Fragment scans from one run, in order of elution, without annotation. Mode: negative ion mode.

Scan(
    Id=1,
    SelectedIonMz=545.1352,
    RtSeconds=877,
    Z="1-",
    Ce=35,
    data=[(203.0586,100)]
)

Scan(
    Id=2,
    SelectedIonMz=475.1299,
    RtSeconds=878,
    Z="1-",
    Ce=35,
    data=[(253.9285,16),(281.3315,38),(284.7607,26),(299.2654,11),(313.2197,36),(329.0244,13),(347.2901,33),(359.4160,54),(361.3107,23),(378.7362,16),(383.2013,22),(386.7547,11),(398.9693,40),(408.9663,20),(413.2806,52),(420.9591,23),(431.1992,34),(442.9926,15),(457.2585,100)]
)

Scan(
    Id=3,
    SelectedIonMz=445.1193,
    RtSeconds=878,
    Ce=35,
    data=[(203.0110,100)]
)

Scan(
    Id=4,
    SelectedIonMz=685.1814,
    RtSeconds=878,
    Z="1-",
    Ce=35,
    data=[(216.9543,2),(303.0751,7),(321.0879,5),(343.0662,6),(344.9669,5),(363.0075,4),(521.0768,26),(539.0535,11),(581.1558,22),(625.0888,13),(667.0616,100)]
)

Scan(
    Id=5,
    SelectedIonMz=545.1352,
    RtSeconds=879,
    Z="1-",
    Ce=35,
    data=[(202.9547,100)]
)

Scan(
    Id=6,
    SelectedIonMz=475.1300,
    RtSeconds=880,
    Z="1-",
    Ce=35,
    data=[(157.9454,13),(179.0274,27),(233.0782,10),(264.9807,20),(279.0822,41),(290.0159,11),(295.0370,8),(302.7895,16),(341.1420,12),(343.2580,13),(359.1924,7),(385.2261,17),(400.9941,27),(456.3636,56),(457.0634,100)]
)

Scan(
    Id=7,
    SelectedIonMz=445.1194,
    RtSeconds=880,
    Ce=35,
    data=[(203.0312,100)]
)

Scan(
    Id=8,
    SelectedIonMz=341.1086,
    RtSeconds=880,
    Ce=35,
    data=[(100.9186,5),(112.9728,27),(118.9040,23),(130.8949,6),(143.0063,22),(148.8512,3),(160.9460,19),(178.8717,100),(203.0372,19),(204.9721,4),(237.1844,2),(297.0031,5)]
)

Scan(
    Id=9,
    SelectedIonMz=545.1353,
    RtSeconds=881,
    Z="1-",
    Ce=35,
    data=[(203.0755,100)]
)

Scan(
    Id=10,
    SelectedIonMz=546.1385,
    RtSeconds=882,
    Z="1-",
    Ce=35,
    data=[(158.1175,3),(167.0317,3),(188.0287,3),(203.1279,72),(204.1566,100),(325.8906,9),(379.2343,7),(381.6982,4),(425.1631,5),(426.9894,4),(452.7352,4),(502.3768,4),(510.3553,7)]
)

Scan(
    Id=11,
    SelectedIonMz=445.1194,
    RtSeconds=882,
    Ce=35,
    data=[(203.0829,100)]
)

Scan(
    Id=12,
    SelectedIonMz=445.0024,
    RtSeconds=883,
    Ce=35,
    data=[(203.0901,100)]
)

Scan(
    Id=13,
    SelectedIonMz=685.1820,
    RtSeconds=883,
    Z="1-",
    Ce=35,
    data=[(303.0580,4),(321.0765,5),(343.0854,6),(344.9948,3),(363.0145,4),(521.1368,22),(539.1400,10),(581.2343,16),(625.1629,11),(667.1815,100)]
)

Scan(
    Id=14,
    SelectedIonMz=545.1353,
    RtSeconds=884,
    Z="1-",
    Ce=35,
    data=[(165.0698,3),(202.9986,38),(204.0769,100),(303.2825,3),(368.2820,3),(399.1664,3),(412.0790,3),(426.3365,3),(442.3703,6),(466.0945,2),(472.0242,7),(483.2781,2),(502.5085,4),(528.4903,10)]
)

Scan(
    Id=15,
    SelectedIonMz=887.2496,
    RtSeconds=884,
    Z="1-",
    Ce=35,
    data=[(511.3907,2),(513.1788,5),(544.4794,3),(585.1493,5),(605.3661,3),(645.3563,100),(677.1060,3),(683.2322,5),(788.9730,3)]
)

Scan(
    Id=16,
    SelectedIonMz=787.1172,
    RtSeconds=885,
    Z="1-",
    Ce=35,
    data=[(383.0559,17),(427.1064,35),(444.9901,100),(449.2768,4),(461.0641,8),(469.0712,6),(504.0298,6),(545.2646,5),(592.9415,16),(603.9683,5),(645.1253,10),(742.2708,11),(753.3351,13)]
)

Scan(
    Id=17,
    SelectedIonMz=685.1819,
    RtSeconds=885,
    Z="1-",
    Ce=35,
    data=[(217.0556,3),(303.1553,5),(321.0016,6),(342.9666,10),(345.1000,6),(362.9630,3),(521.1648,22),(539.0492,10),(581.2405,18),(625.2566,12),(667.0732,100)]
)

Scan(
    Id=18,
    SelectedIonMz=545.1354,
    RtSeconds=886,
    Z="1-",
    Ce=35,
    data=[(202.8639,35),(204.1487,100),(293.7980,2),(306.0667,7),(342.0015,5),(353.6779,2),(368.0458,6),(369.9136,2),(371.9570,7),(382.9779,3),(396.0861,3),(402.0926,2),(428.3140,2),(448.1350,15),(459.3944,2),(501.4210,3),(527.3683,8)]
)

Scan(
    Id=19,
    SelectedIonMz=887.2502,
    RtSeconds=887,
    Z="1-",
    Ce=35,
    data=[(544.8079,4),(638.9105,4),(645.2095,100),(683.0797,7),(868.9050,3)]
)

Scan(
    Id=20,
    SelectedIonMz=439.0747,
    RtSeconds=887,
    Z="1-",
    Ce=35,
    data=[(150.9720,3),(190.8892,10),(208.9381,5),(215.1096,3),(241.0608,4),(244.8670,7),(259.1148,34),(267.2517,2),(277.1288,18),(305.0474,100),(324.1855,5),(327.2880,6),(335.0680,10),(338.3615,2),(341.0325,24),(394.1701,5),(420.2568,8),(421.1595,23)]
)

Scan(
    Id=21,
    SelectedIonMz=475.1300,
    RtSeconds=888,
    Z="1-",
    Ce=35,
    data=[(256.8123,3),(291.1718,3),(325.1638,5),(370.9553,2),(386.2244,2),(389.1008,100),(458.0433,7)]
)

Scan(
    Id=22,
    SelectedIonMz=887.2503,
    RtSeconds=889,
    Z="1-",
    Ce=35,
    data=[(383.2480,8),(447.0978,3),(645.2628,100),(710.8812,6),(712.2544,5),(740.9498,2),(783.3060,3),(826.4793,9),(846.9359,6)]
)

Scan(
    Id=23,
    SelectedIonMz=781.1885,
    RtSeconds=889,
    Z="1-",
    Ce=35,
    data=[(241.0886,4),(387.2721,13),(416.2814,5),(438.9243,30),(463.8354,7),(476.2050,9),(521.2206,3),(530.0356,8),(577.0056,5),(589.2330,5),(605.2477,8),(645.2182,100),(667.0363,11),(683.3427,13),(688.2177,11),(720.9062,17),(721.5496,7),(737.0797,12),(738.6472,25),(748.2750,8)]
)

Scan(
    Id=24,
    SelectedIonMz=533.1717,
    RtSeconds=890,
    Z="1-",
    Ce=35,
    data=[(191.1055,100)]
)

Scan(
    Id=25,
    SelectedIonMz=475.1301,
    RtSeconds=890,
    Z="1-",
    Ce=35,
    data=[(273.1199,11),(325.3876,5),(378.1022,4),(389.2376,100),(412.0757,3),(458.2636,4)]
)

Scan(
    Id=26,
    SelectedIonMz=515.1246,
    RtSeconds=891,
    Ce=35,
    data=[(173.0390,9),(269.3162,7),(283.0552,12),(305.1469,6),(322.8705,12),(341.1864,38),(368.3522,4),(379.3779,10),(381.0668,52),(411.0151,9),(441.2615,3),(453.5281,3),(455.2083,38),(468.8605,10),(471.0989,8),(473.1935,100),(477.3203,3),(483.1749,13),(485.0939,10),(495.2642,3),(496.3016,3),(496.9719,13)]
)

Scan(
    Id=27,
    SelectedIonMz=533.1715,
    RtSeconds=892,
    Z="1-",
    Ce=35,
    data=[(191.1168,100)]
)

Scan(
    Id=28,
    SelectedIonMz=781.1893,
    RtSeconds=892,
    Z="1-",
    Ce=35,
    data=[(293.0214,5),(302.9526,6),(438.8868,31),(440.0607,11),(465.1553,14),(570.8994,13),(574.6950,5),(587.8838,9),(589.1467,6),(604.1190,9),(605.1164,34),(635.0092,17),(645.2088,100),(649.2872,10),(651.9117,9),(659.1762,5),(677.0180,11),(683.1632,24),(720.2044,10),(733.1584,8),(749.1180,6),(763.3932,14)]
)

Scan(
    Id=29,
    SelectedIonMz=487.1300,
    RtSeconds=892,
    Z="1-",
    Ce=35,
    data=[(145.1570,51),(234.0994,12),(241.1539,14),(295.2542,10),(310.7180,6),(312.9423,26),(315.0576,12),(320.0413,28),(325.1980,12),(337.1653,8),(343.3343,24),(344.9784,5),(353.1165,20),(383.1916,16),(385.0690,10),(396.8925,29),(399.0184,6),(423.2553,6),(431.1709,9),(450.9899,14),(456.7366,12),(469.0862,100)]
)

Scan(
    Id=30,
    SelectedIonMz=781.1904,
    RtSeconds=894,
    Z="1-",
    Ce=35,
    data=[(245.7495,5),(255.2206,4),(284.2504,18),(327.3199,10),(335.1440,5),(384.9386,5),(397.9494,7),(399.2370,9),(412.9366,4),(421.0417,7),(438.9469,100),(560.7792,6),(589.0202,10),(601.1179,11),(645.1472,67),(683.2935,54),(689.3394,4),(691.1025,10),(735.1165,11),(748.3494,10),(749.0425,25),(762.5740,12)]
)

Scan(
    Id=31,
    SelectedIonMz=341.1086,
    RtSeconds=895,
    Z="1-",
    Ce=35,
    data=[(101.0798,6),(112.9170,16),(118.9737,16),(130.8233,7),(143.0920,19),(149.0399,3),(160.9658,19),(178.8976,100),(203.0651,3),(281.0468,3),(295.2783,4),(296.8883,2),(323.2140,2)]
)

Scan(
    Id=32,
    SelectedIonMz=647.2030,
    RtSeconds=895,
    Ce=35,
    data=[(244.9556,3),(265.1505,13),(283.2234,10),(305.0773,10),(379.3981,5),(397.2137,15),(415.1788,30),(454.0019,3),(511.2713,7),(513.4185,4),(514.2477,8),(529.0999,7),(555.1692,12),(568.0316,7),(569.2277,7),(573.2557,6),(586.3770,14),(587.2924,84),(597.2097,4),(605.2341,100),(615.1977,55),(629.2604,8)]
)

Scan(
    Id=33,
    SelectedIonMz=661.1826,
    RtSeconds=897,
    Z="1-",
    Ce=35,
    data=[(317.1004,2),(375.1505,2),(403.0861,3),(411.2286,5),(435.1489,2),(453.1876,9),(471.1597,67),(495.2288,7),(513.3079,18),(525.1215,3),(567.1823,11),(569.2360,3),(585.1970,37),(601.1262,17),(611.3594,3),(619.2066,13),(629.1526,100),(643.1348,27)]
)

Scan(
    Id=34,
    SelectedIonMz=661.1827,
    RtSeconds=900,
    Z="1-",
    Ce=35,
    data=[(411.1165,5),(435.2619,3),(453.1016,7),(471.2309,63),(495.0546,4),(513.2192,19),(525.2650,2),(567.1977,14),(569.2611,3),(585.2717,42),(601.2552,12),(611.2246,2),(617.4138,2),(619.2620,9),(629.2190,100),(643.2094,21)]
)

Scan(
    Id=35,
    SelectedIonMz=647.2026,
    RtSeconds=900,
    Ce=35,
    data=[(265.1704,21),(283.1391,9),(304.8713,4),(379.2925,5),(397.2549,19),(415.2324,26),(454.9818,3),(457.1254,3),(471.0731,3),(511.2200,4),(514.2081,4),(515.2204,3),(529.3013,5),(555.1547,12),(568.2935,4),(569.1791,4),(573.2721,7),(586.1824,9),(587.3060,91),(605.3237,100),(615.2675,58),(629.2504,8)]
)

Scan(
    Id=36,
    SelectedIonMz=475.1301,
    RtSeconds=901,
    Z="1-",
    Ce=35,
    data=[(133.0638,5),(280.2303,3),(281.2107,2),(299.0648,11),(303.0825,2),(319.1681,3),(320.9455,5),(329.8567,2),(341.1332,40),(370.7475,8),(376.9964,2),(385.2354,9),(386.8052,6),(395.0087,2),(413.1101,31),(417.2844,6),(456.9589,100)]
)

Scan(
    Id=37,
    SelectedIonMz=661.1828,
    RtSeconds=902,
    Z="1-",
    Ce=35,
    data=[(411.1815,3),(435.1872,4),(453.2967,10),(471.2689,66),(495.2986,5),(507.3258,2),(513.1415,15),(525.3000,3),(527.0169,2),(567.2284,15),(585.1975,39),(601.2006,14),(619.1382,14),(629.1769,100),(643.2768,26)]
)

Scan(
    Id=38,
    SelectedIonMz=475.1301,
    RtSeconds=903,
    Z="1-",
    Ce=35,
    data=[(190.8474,3),(293.3456,3),(323.2786,5),(324.8108,4),(334.9824,4),(337.3720,2),(339.2338,5),(341.1498,42),(341.9240,8),(371.1300,14),(377.1305,3),(385.3276,4),(413.0971,27),(415.2590,3),(432.3783,4),(455.4853,3),(457.0512,100)]
)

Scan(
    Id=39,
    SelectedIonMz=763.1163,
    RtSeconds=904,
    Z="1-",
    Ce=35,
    data=[(254.9361,8),(270.3243,5),(316.9192,24),(391.0197,3),(397.1514,7),(403.3472,13),(419.1985,15),(421.0925,100),(497.3671,3),(514.6014,3),(551.0768,11),(580.8959,7),(587.1725,15),(601.0302,4),(613.7563,13),(627.1454,7),(629.0693,6),(662.0817,3),(665.1392,27)]
)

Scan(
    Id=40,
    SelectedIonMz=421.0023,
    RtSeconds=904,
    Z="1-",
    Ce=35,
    data=[(191.0718,100),(316.9625,3),(403.1387,4)]
)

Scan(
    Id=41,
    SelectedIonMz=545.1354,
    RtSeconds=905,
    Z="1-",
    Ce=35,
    data=[(161.0962,2),(202.8429,100),(323.2499,2),(348.9751,3),(352.4207,3),(371.0832,2),(411.1945,3),(447.4178,10),(451.0208,3),(472.6579,5),(526.3134,3),(526.9354,9)]
)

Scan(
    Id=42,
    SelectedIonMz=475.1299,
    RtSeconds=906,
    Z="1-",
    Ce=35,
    data=[(133.0668,4),(295.1263,7),(339.2696,2),(340.9021,8),(359.0420,2),(368.4438,11),(370.9314,23),(385.3367,4),(394.9663,9),(412.9627,10),(431.2166,12),(438.4261,3),(439.2097,3),(456.8053,100),(457.4370,4)]
)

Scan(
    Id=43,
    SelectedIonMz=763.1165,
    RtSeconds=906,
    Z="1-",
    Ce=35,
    data=[(259.0070,3),(315.1899,3),(315.8373,2),(402.7723,4),(421.1284,100),(458.0215,2),(493.0778,5),(570.7653,13),(628.7415,5),(662.3004,10),(662.9849,3),(664.5093,5),(665.2193,4)]
)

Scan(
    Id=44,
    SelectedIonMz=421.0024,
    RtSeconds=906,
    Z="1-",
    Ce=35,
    data=[(191.0452,100),(317.1157,2),(403.0969,5)]
)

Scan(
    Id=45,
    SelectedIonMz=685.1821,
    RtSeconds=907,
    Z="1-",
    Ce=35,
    data=[(303.0115,6),(321.2051,5),(342.8932,5),(344.9674,7),(363.1237,5),(437.0651,2),(521.1848,21),(539.0804,10),(581.2083,23),(625.0908,12),(667.0914,100)]
)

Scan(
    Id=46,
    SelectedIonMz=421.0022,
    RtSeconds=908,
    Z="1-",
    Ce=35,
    data=[(172.9791,2),(190.9841,100),(317.0935,2),(402.9025,3)]
)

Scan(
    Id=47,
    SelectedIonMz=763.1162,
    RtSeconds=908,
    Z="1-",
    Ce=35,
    data=[(258.8944,21),(317.1884,11),(358.7932,6),(397.8121,9),(402.9400,10),(419.7900,10),(420.9630,100),(562.0383,12),(570.7282,8),(580.7102,7),(648.3644,6),(662.1693,25),(663.2844,8),(664.1552,24),(744.2380,7)]
)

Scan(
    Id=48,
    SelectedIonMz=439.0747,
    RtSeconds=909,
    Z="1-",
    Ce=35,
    data=[(191.0872,45),(202.8732,3),(205.0793,3),(228.9953,7),(233.0945,9),(241.2662,6),(259.1600,66),(266.9613,6),(277.0667,13),(304.7401,10),(332.8714,21),(334.7032,100),(335.3700,4),(341.1068,55),(351.2860,6),(360.6898,6),(361.4095,4),(377.0884,3),(394.4006,4),(395.1131,3),(409.2146,6),(420.9201,69)]
)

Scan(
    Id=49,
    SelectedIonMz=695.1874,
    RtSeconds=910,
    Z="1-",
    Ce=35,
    data=[(352.9882,16),(503.3459,31),(520.8146,67),(561.4626,18),(596.6019,100),(658.1486,58),(664.9451,39)]
)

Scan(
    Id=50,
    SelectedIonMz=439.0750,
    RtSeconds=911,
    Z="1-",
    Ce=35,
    data=[(191.0641,20),(208.9838,2),(230.9016,16),(241.2598,7),(244.9483,6),(251.1642,3),(258.8129,3),(277.0124,20),(303.0219,7),(303.9171,6),(304.9293,8),(316.3051,4),(317.0650,13),(332.9554,7),(334.9983,100),(341.4185,22),(366.7530,5),(373.3682,2),(376.9335,4),(395.3565,3),(402.9325,7),(421.0227,60)]
)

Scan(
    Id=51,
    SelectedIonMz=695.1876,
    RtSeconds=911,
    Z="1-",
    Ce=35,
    data=[(351.0132,60),(352.8687,100),(476.7380,15),(495.1807,29),(503.0070,40),(515.3474,82),(537.2259,23),(591.0353,45),(597.2964,32),(631.3231,34),(677.1929,55)]
)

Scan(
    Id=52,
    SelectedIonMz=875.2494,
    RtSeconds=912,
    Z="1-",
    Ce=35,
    data=[(532.4797,13),(585.1921,12),(625.6494,36),(640.9815,31),(645.3527,100),(683.2659,29),(701.2404,19),(741.3180,22),(777.2646,17),(858.1099,47)]
)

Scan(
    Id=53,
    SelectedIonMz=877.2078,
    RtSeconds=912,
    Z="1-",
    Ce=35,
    data=[(398.9153,4),(647.2575,20),(667.3841,3),(685.2757,100),(708.2575,5),(779.4023,8)]
)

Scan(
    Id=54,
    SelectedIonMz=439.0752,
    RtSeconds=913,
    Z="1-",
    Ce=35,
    data=[(157.0263,4),(191.1556,28),(223.2469,6),(229.0883,9),(230.1874,4),(231.0613,6),(241.1083,4),(259.0753,24),(272.9955,5),(277.0063,14),(316.2246,11),(317.0633,5),(333.0694,8),(334.1598,32),(335.0671,100),(341.2729,42),(379.3097,6),(402.8406,11),(407.1104,8),(409.1157,11),(419.8159,19),(420.9407,35)]
)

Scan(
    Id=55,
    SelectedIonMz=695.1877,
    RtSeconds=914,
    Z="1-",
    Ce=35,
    data=[(273.9525,15),(288.0117,17),(353.1825,18),(447.0281,13),(465.2181,12),(504.5154,25),(595.9688,43),(597.1708,100),(633.2062,50),(677.0754,37)]
)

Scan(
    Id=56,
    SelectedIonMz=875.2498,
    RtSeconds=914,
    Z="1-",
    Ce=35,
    data=[(444.9999,61),(644.2060,39),(645.1677,97),(683.3002,100),(739.1050,24),(741.4263,63),(776.6097,44),(777.4899,85)]
)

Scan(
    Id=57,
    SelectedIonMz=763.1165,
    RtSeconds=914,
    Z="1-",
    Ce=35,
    data=[(255.1333,100),(316.1232,38),(404.1517,40),(421.1318,99),(571.1674,64),(571.9344,38),(584.4922,28),(666.0192,20),(675.4410,70),(702.0327,27)]
)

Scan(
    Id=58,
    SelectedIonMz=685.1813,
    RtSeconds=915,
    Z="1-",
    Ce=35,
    data=[(217.0277,2),(303.1750,8),(321.1871,6),(342.9462,2),(345.0494,6),(363.0563,3),(521.0958,20),(539.1673,7),(581.2053,16),(625.1201,14),(667.2050,100)]
)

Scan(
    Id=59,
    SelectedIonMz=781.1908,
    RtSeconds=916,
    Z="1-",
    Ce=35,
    data=[(273.0898,4),(334.8799,33),(436.8557,4),(439.0121,100),(456.7698,3),(588.8556,13),(645.4642,10),(683.0450,27),(763.1779,6)]
)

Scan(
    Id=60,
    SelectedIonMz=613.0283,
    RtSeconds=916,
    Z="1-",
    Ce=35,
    data=[(402.8462,4),(421.0244,100)]
)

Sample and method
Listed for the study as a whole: Petroselinum crispum, blank sample
Instrument: LTQ-FT (Thermo Fisher Scientific)
Run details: cultivar: Paramount; tissue: shoot; treatment: greenhouse grown
Project: LC-MS analysis of parsley
